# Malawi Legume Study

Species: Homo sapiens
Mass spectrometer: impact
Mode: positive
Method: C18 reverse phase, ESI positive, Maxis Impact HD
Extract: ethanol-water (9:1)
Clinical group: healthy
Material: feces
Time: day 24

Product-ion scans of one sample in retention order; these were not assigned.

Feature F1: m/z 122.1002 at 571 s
107.057[248], 122.097[999]

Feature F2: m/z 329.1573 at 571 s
86.994[40], 87.977[49], 90.975[157], 124.039[54], 125.058[40], 146.916[42], 147.174[82], 150.106[45], 158.957[33], 165.079[61], 165.116[37], 172.995[45], 173.129[42], 175.997[49], 179.066[42], 181.052[45], 181.088[47], 183.046[35], 197.073[51], 200.084[45], 207.123[47], 220.113[37], 225.095[45], 229.099[38], 242.999[54], 253.100[42], 256.132[140], 262.902[45], 270.146[40], 283.152[33], 289.173[45], 294.187[42], 310.305[37], 327.137[77], 329.157[999]

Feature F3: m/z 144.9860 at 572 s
85.042[42], 121.966[999], 123.962[60], 131.962[118], 144.982[323]

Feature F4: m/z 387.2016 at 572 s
80.953[46], 82.946[58], 87.978[50], 101.070[46], 111.086[56], 130.047[41], 131.074[48], 162.011[50], 169.038[64], 179.103[33], 184.890[73], 190.879[58], 191.043[44], 197.111[46], 209.121[64], 212.976[48], 213.073[50], 216.891[39], 218.917[52], 221.081[54], 222.106[54], 237.116[35], 271.116[56], 283.918[33], 320.863[39], 327.033[39], 327.207[39], 329.173[54], 341.200[97], 342.196[99], 346.104[41], 368.038[37], 371.099[41], 385.178[37], 385.257[346], 387.200[999]

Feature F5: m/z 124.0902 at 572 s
83.061[24], 107.061[6], 124.087[999]

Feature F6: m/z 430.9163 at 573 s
90.973[229], 103.996[67], 123.082[47], 158.962[184], 165.073[59], 169.032[53], 169.077[67], 202.107[47], 203.088[73], 216.003[81], 216.917[59], 226.065[45], 226.949[999], 227.958[56], 231.025[92], 249.217[78], 251.024[59], 252.876[56], 258.874[112], 294.057[47], 295.149[47], 309.182[45], 312.990[70], 325.164[61], 339.256[50], 349.214[50], 360.130[61], 382.950[45], 388.853[61], 406.182[45], 414.303[47], 428.303[374], 428.349[50], 429.153[64], 429.299[460], 429.367[53]

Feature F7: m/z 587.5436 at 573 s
90.974[41], 100.085[35], 118.974[41], 187.003[39], 195.969[46], 213.826[37], 226.949[61], 235.964[42], 243.953[38], 255.103[42], 255.942[42], 269.096[38], 269.132[38], 288.888[44], 298.309[52], 322.225[48], 325.969[42], 368.952[75], 418.256[65], 421.902[49], 426.995[46], 462.068[39], 475.324[37], 494.888[62], 496.917[54], 530.370[55], 541.337[56], 555.156[51], 567.854[38], 584.057[120], 584.406[39], 584.745[37], 584.900[62], 585.405[83], 586.001[39], 587.544[999]

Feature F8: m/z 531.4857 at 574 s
90.974[187], 125.083[40], 147.013[40], 148.935[52], 154.054[42], 158.961[79], 162.996[40], 169.031[42], 171.993[40], 181.082[65], 183.064[40], 190.019[56], 193.993[40], 197.986[42], 215.144[45], 226.953[229], 255.126[73], 263.956[49], 277.949[42], 280.135[49], 326.993[42], 330.979[45], 331.939[42], 362.932[58], 363.883[44], 365.105[49], 399.931[54], 401.056[79], 426.960[58], 436.949[42], 459.289[61], 460.318[42], 464.189[42], 511.334[42], 529.354[96], 531.487[999]

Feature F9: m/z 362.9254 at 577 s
80.952[88], 87.046[48], 90.977[508], 95.008[84], 100.112[42], 148.014[52], 158.965[265], 159.965[48], 173.991[46], 180.172[48], 196.010[48], 213.116[48], 219.107[54], 226.953[999], 259.940[60], 277.144[58], 288.129[46], 297.047[76], 338.106[54], 361.144[104], 361.176[108], 361.243[48]

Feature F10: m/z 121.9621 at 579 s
82.061[71], 83.061[49], 121.966[999]

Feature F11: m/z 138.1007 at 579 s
121.083[62], 138.103[999]

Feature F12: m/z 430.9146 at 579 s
87.980[43], 90.976[233], 145.088[65], 147.016[45], 149.013[43], 158.962[243], 161.021[45], 165.016[45], 172.998[58], 197.068[47], 210.088[49], 216.920[67], 226.951[999], 227.949[116], 228.970[69], 252.977[45], 283.957[45], 294.943[87], 316.938[45], 358.128[43], 361.132[54], 383.957[58], 401.276[52], 415.223[51], 428.245[100], 428.304[308], 428.345[47], 429.280[241], 429.315[251]

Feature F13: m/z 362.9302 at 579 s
87.978[92], 90.976[545], 104.008[134], 122.019[63], 123.120[66], 126.026[68], 158.962[729], 184.887[52], 186.157[60], 193.071[73], 212.102[50], 226.952[999], 227.954[92], 233.032[42], 249.175[63], 295.889[42], 295.911[47], 307.111[45], 359.930[55], 361.078[50], 361.148[131], 361.222[73], 361.267[50]

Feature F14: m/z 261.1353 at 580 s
90.976[163], 95.068[35], 123.941[57], 126.029[91], 157.094[37], 158.968[44], 161.097[61], 219.097[44], 219.998[50], 220.073[54], 261.132[999]

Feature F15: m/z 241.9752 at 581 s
85.101[400], 90.982[385], 101.058[257], 106.953[400], 142.079[428], 173.990[400], 174.904[271], 195.979[999], 213.985[243], 225.112[286]

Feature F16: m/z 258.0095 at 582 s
87.976[438], 90.976[999], 104.006[62], 104.976[77], 105.004[74], 121.989[74], 122.022[59], 125.080[89], 136.107[62], 147.015[86], 147.963[65], 148.014[62], 148.067[126], 163.099[89], 190.021[364], 192.015[83], 201.144[71], 212.093[86], 256.109[65], 256.266[102], 256.301[92]

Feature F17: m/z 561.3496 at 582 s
87.046[73], 137.057[70], 139.039[78], 158.902[83], 158.961[135], 189.037[70], 190.025[68], 190.957[70], 218.925[65], 226.953[75], 237.021[65], 247.094[60], 263.962[120], 272.828[80], 276.947[63], 282.289[115], 292.964[78], 293.913[80], 307.167[70], 326.877[63], 328.984[68], 337.106[85], 389.917[80], 395.022[63], 402.812[63], 425.211[65], 428.273[80], 470.318[100], 471.913[70], 476.363[85], 495.109[68], 514.001[73], 516.339[63], 559.192[103], 559.387[836], 559.520[999]

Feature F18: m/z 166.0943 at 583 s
124.088[980], 125.074[107], 125.082[107], 148.087[94], 166.098[999]

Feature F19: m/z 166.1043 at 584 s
83.060[48], 124.088[999], 125.071[70], 125.085[72], 148.087[65]

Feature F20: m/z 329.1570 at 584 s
90.977[500], 91.982[63], 121.057[74], 123.041[68], 124.082[60], 126.024[74], 129.069[97], 148.009[74], 149.060[185], 152.009[88], 152.965[68], 158.967[257], 163.000[88], 173.127[80], 181.045[71], 181.083[68], 183.047[57], 197.055[68], 197.079[103], 201.081[57], 207.125[148], 226.091[60], 227.076[80], 258.956[83], 258.989[60], 260.947[51], 261.122[71], 263.948[66], 271.064[66], 283.155[63], 284.157[66], 312.169[49], 327.167[100], 327.200[91], 327.223[117], 329.156[999]

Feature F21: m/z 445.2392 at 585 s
82.947[75], 87.965[83], 101.067[80], 101.100[68], 123.083[73], 126.023[50], 128.955[60], 158.962[73], 162.999[60], 165.090[53], 174.998[68], 181.084[53], 183.061[53], 184.983[55], 195.132[70], 218.921[63], 233.021[105], 241.100[65], 249.038[60], 252.880[65], 263.954[108], 264.960[63], 295.187[55], 305.981[50], 317.205[65], 331.947[70], 341.193[58], 357.196[68], 361.173[80], 361.222[60], 398.205[73], 399.230[113], 443.225[110], 443.265[123], 443.336[999], 445.241[824]

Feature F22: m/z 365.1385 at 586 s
82.945[25], 90.977[267], 123.042[29], 125.078[52], 147.018[56], 148.017[27], 158.966[291], 159.968[25], 163.076[39], 184.892[63], 185.878[32], 221.122[43], 226.926[24], 226.955[231], 227.956[24], 229.017[33], 235.121[25], 240.798[24], 268.847[33], 292.196[37], 295.896[23], 297.105[27], 307.148[29], 309.280[37], 320.129[35], 322.964[53], 339.227[31], 347.220[40], 363.099[32], 363.160[23], 365.137[999]

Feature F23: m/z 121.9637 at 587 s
120.081[78], 121.967[999]

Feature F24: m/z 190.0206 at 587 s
87.977[288], 90.910[71], 104.009[999], 105.003[354], 107.056[89], 110.069[56], 122.017[119], 125.071[51], 132.080[74], 147.012[274], 148.008[152], 148.087[152], 150.069[71], 167.943[48]

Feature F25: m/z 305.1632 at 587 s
91.049[264], 108.980[166], 135.065[284], 146.992[255], 155.961[196], 158.061[206], 165.078[235], 167.044[186], 168.042[519], 169.081[235], 170.031[999], 171.032[460], 171.999[186], 179.101[215], 191.025[235], 191.071[157], 212.243[255], 215.115[157], 245.113[176], 247.141[196], 269.146[372], 280.037[176], 284.955[186], 303.133[353]

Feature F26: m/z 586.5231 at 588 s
87.044[140], 99.118[146], 133.095[166], 168.076[146], 169.051[177], 179.099[161], 195.972[349], 211.037[166], 216.931[151], 217.958[151], 223.956[182], 226.915[161], 226.955[219], 235.962[146], 283.288[140], 295.910[140], 306.250[156], 335.984[161], 355.247[146], 415.855[166], 494.897[427], 496.907[193], 508.873[198], 521.248[166], 566.558[203], 582.866[172], 583.278[161], 583.352[473], 583.393[245], 583.896[182], 584.309[182], 584.363[312], 584.562[156], 584.676[166], 584.874[146], 586.515[999]

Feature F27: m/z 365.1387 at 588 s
82.945[48], 87.044[37], 90.977[316], 91.973[44], 139.075[41], 145.920[41], 158.966[107], 160.964[44], 162.999[28], 172.999[71], 176.977[71], 184.873[36], 189.052[39], 195.967[36], 197.077[28], 213.979[30], 226.952[382], 227.955[71], 236.054[28], 241.055[57], 242.148[30], 243.087[37], 248.957[62], 273.096[37], 297.125[59], 305.150[37], 305.178[48], 306.170[53], 307.139[39], 321.908[32], 363.180[110], 365.140[999]

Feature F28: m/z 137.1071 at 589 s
109.076[47], 137.107[999]

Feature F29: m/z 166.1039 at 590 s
81.042[66], 84.046[49], 124.087[999], 125.070[120], 125.091[124], 148.088[75]

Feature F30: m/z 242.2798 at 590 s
86.993[628], 87.974[885], 90.976[514], 106.948[599], 107.967[685], 151.977[571], 184.078[999], 184.993[514], 195.975[856], 201.116[828]

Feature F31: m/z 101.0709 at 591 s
83.084[106], 101.071[999]

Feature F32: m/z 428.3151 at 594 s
80.949[90], 87.974[114], 90.978[481], 123.043[102], 133.099[69], 137.053[94], 147.016[86], 158.966[302], 165.090[102], 183.066[86], 190.908[98], 198.930[73], 216.927[86], 217.085[135], 222.941[69], 224.097[90], 226.953[999], 258.052[114], 260.994[94], 279.978[73], 280.120[82], 294.939[171], 311.145[98], 315.956[114], 320.828[118], 323.170[171], 352.184[98], 355.184[86], 359.201[77], 366.238[69], 382.076[90], 385.230[106], 390.328[69], 423.297[69], 425.283[102], 426.215[126]

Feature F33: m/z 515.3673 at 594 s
87.976[436], 90.976[490], 107.966[454], 123.043[381], 135.001[454], 195.974[581], 200.861[509], 211.135[436], 214.986[708], 233.027[708], 235.959[527], 243.088[454], 245.121[509], 252.878[381], 311.147[472], 315.040[363], 321.914[472], 326.999[400], 331.947[835], 331.998[490], 357.865[363], 379.176[472], 382.875[436], 383.026[400], 399.936[472], 423.865[363], 439.230[381], 448.072[509], 469.116[436], 469.151[745], 469.319[999], 470.997[436], 499.320[472], 512.500[599], 512.979[472], 513.264[727]

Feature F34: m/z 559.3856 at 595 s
82.946[360], 87.043[999], 99.042[252], 99.082[216], 101.074[261], 106.963[288], 174.003[288], 213.107[234], 226.952[549], 235.153[306], 255.930[252], 260.959[333], 261.172[234], 262.164[216], 264.259[243], 269.300[234], 289.162[243], 299.066[252], 305.272[261], 327.013[270], 367.209[234], 377.253[234], 387.977[216], 398.848[288], 414.106[243], 424.827[261], 427.281[234], 432.254[207], 459.351[297], 492.151[243], 542.390[216], 556.368[369], 556.893[252], 557.304[441], 557.368[360], 557.506[270]

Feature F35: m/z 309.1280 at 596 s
90.974[84], 106.951[59], 123.040[52], 123.070[71], 135.003[61], 165.121[71], 169.040[52], 175.039[68], 184.981[64], 193.079[39], 195.973[59], 209.116[48], 219.136[68], 226.955[48], 226.999[55], 242.850[75], 270.279[71], 279.118[41], 279.184[57], 293.154[39], 307.154[141], 309.130[999]

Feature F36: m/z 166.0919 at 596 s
84.047[47], 124.087[999], 125.072[106], 125.088[94], 148.088[106], 149.082[60]

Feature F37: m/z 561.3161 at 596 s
158.964[143], 163.001[67], 180.111[56], 181.080[46], 210.119[40], 211.053[60], 216.933[96], 226.915[52], 226.951[135], 233.030[112], 248.124[42], 256.968[54], 260.998[42], 270.959[52], 286.989[44], 299.030[52], 301.124[42], 306.010[71], 325.999[50], 326.979[48], 346.964[48], 348.950[46], 349.156[56], 361.004[50], 365.146[67], 415.228[44], 430.995[44], 435.089[42], 457.270[42], 461.353[44], 495.000[54], 558.293[67], 558.440[54], 559.376[999], 559.462[50], 559.518[911]

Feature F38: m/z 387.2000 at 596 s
80.938[53], 82.943[53], 87.046[44], 90.976[40], 109.003[42], 123.035[47], 137.053[99], 148.009[55], 158.039[95], 168.995[51], 169.034[87], 170.194[70], 175.035[46], 183.061[53], 184.890[82], 191.015[245], 195.977[76], 197.078[46], 216.803[63], 216.920[76], 233.022[44], 234.022[84], 242.988[63], 248.052[51], 250.886[44], 255.122[72], 258.953[49], 270.890[53], 298.988[42], 335.789[51], 341.191[95], 347.138[44], 385.189[125], 385.260[258], 385.312[97], 387.197[999]

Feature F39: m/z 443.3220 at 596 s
104.004[256], 107.969[283], 138.906[283], 157.095[270], 158.963[999], 161.020[338], 179.040[378], 195.969[297], 211.088[270], 213.983[270], 226.952[270], 231.946[689], 233.032[324], 240.950[283], 250.968[311], 253.922[405], 255.121[716], 256.090[297], 259.009[553], 265.162[351], 278.916[256], 304.971[621], 305.325[270], 307.069[311], 319.003[365], 328.219[283], 331.878[351], 331.942[540], 342.019[378], 379.972[324], 387.203[473], 389.236[311], 399.225[553], 401.195[365], 441.204[729], 441.295[999]

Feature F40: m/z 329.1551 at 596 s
87.975[99], 90.977[440], 95.049[86], 105.010[103], 125.055[79], 134.088[53], 137.042[73], 149.048[86], 158.965[351], 159.968[86], 191.007[132], 193.991[93], 200.173[146], 206.087[66], 207.120[251], 237.143[60], 242.095[96], 244.013[69], 245.051[63], 246.105[99], 253.104[56], 263.082[63], 283.146[241], 289.211[93], 304.996[89], 311.104[79], 327.129[63], 327.179[63], 327.244[175], 329.157[999]
